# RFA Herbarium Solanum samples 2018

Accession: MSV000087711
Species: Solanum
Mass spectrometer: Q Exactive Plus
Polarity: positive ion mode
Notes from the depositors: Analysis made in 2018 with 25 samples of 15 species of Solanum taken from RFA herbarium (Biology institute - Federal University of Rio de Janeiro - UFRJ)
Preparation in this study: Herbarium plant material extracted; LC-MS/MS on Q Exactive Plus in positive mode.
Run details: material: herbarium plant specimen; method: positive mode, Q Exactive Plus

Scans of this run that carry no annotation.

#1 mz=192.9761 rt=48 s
peaks <- data.frame(moz = c(100.024, 101.025, 107.960, 110.009, 111.010, 125.970, 128.019, 129.020, 146.030, 147.031, 151.035, 151.949, 152.036, 169.960),
  int = c(2, 4, 88, 4, 7, 2, 41, 100, 9, 26, 2, 43, 7, 41))

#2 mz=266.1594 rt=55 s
peaks <- data.frame(moz = c(86.060, 87.044, 98.060, 104.071, 116.071, 182.081, 194.080, 230.102, 248.112, 266.159),
  int = c(3, 2, 4, 3, 10, 5, 2, 15, 100, 46))

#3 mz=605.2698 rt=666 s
peaks <- data.frame(moz = c(69.952, 457.203, 551.286, 569.292, 605.268),
  int = c(5, 22, 6, 61, 100))

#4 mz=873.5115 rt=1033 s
peaks <- data.frame(moz = c(68.302, 72.754, 83.426, 85.343, 101.415, 130.661, 212.337, 331.967, 545.418, 873.511),
  int = c(21, 5, 5, 5, 5, 5, 5, 6, 41, 100))

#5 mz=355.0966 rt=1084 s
peaks <- data.frame(moz = c(57.071, 100.076, 156.138, 355.096),
  int = c(49, 9, 100, 38))

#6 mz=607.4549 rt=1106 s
peaks <- data.frame(moz = c(59.050, 109.101, 257.173, 268.328, 303.160, 306.084, 329.170, 331.187, 347.369, 607.453),
  int = c(8, 4, 4, 4, 4, 4, 11, 12, 3, 100))

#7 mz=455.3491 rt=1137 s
peaks <- data.frame(moz = c(89.060, 95.086, 149.132, 270.143, 297.100, 336.678, 383.063, 408.371, 438.352, 455.350),
  int = c(3, 3, 4, 2, 2, 2, 3, 3, 6, 100))

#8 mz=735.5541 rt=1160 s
peaks <- data.frame(moz = c(99.135, 118.019, 329.206, 581.924, 735.553),
  int = c(5, 5, 6, 6, 100))

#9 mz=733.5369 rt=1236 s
peaks <- data.frame(moz = c(71.086, 72.957, 81.070, 89.060, 95.086, 109.102, 133.086, 135.117, 172.956, 208.927, 507.567, 715.519, 733.532),
  int = c(6, 5, 5, 16, 7, 7, 9, 6, 6, 5, 6, 9, 100))
